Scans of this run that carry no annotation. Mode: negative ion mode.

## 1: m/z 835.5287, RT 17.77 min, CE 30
78.9590 18
96.9695 4
152.9958 43
283.2645 100
329.2487 8
419.2568 19
437.2664 6
749.5110 17

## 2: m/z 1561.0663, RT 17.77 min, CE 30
62.8992 12
63.9908 12
78.9587 15
91.8060 85
95.3303 15
100.2069 13
115.2214 15
136.2103 13
137.2592 16
148.2371 16
152.9958 58
193.8689 16
283.2637 100
284.2709 16
305.2482 21
366.1827 19
508.6269 15
547.5416 20
567.5347 17
599.1773 18
1054.7474 22
1317.0801 18
1415.2389 18

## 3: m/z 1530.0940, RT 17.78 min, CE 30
50.9641 14
53.7539 14
58.7120 13
91.8055 100
161.3921 18
302.0060 21
327.2337 69
340.0186 19
707.3604 21
768.8078 22
1128.3983 21
1164.4669 22

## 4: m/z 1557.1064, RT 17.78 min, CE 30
56.9025 55
59.0968 61
59.4653 55
60.4165 68
63.2231 58
66.4062 64
74.3018 63
79.4474 65
84.7694 64
99.6251 70
148.5736 85
255.8342 80
429.7552 87
593.2887 79
705.1882 75
1214.5369 100
1549.2402 93

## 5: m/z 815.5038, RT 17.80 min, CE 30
78.9590 79
152.9956 52
176.0497 11
269.2485 42
279.2328 84
283.2675 77
284.2697 100
285.2709 35
303.2339 40
304.2351 68
305.2415 46
306.2518 22
327.2324 71
328.2359 42
420.2627 11
436.2831 18
437.2845 21
491.1242 11
689.3212 11
727.5147 20
728.5152 15
736.8163 11
746.5139 12
747.5184 83
754.5703 18
755.5764 30
794.6917 12

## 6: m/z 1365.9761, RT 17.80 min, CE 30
72.0772 72
156.0989 84
273.1378 100
404.0258 82
454.9845 89
456.7068 95
594.5400 97
1038.2136 98

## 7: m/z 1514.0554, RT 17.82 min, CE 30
60.3819 3
75.8025 3
78.7305 3
78.9589 8
82.2851 3
91.8077 28
120.5101 3
140.0121 5
141.3806 3
148.8613 3
196.0385 7
279.2331 100
281.2489 44
283.2432 18
327.2336 47
462.2978 14
740.5175 18
772.5316 30
1200.9548 5

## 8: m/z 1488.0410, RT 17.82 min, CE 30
140.0123 5
141.8457 4
279.2331 100
280.2343 5
281.2496 29
283.2439 16
327.2337 39
436.2857 7
516.0829 5
553.3893 5
652.7217 5
720.3982 5
740.5172 18
746.5096 33
1161.1882 5
1469.9608 6

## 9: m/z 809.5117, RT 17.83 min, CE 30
58.9023 6
140.0112 9
152.9957 7
197.1089 6
279.1824 6
279.2340 100
280.2366 52
281.2480 33
282.2522 11
283.2660 11
303.2339 8
311.9376 7
327.2315 25
436.2832 9
466.4781 7
577.4392 8
609.3381 9
741.5250 26
746.5192 11

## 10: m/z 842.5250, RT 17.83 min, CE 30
78.9589 6
107.0425 3
238.0470 4
251.8412 3
279.2331 100
293.2506 3
295.2639 83
303.2336 4
307.2640 4
774.5273 4
782.5709 30

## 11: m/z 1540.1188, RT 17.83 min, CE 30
66.2708 20
67.1900 21
70.8637 22
79.4863 22
87.2277 21
99.0684 22
154.6339 25
156.1537 32
207.8791 23
224.3900 30
260.3909 28
294.7426 27
325.8460 24
327.2321 100
651.2681 29
772.5185 38
1017.9305 29
1150.4656 32
1176.1306 31
1429.9210 28

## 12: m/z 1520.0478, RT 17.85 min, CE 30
50.7850 6
78.9590 8
90.1328 7
91.8079 33
101.1086 8
112.9106 7
140.0115 12
196.0388 14
219.5777 8
234.1156 8
258.1345 8
275.6016 8
283.2436 46
292.1999 9
327.2329 100
389.0317 9
436.2822 13
520.8720 9
522.5367 8
746.5117 33
772.5261 41

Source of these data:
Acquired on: Thermo Q Exactive Orbitrap
Study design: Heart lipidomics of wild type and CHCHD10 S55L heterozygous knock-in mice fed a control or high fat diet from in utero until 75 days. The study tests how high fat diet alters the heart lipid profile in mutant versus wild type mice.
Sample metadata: run type: pooled QC; method: negative mode; chromatography: Reversed phase; Imtakt Cadenza CD-C18 (150 x 2.1mm, 3um); material: Heart; sample source: Heart
Data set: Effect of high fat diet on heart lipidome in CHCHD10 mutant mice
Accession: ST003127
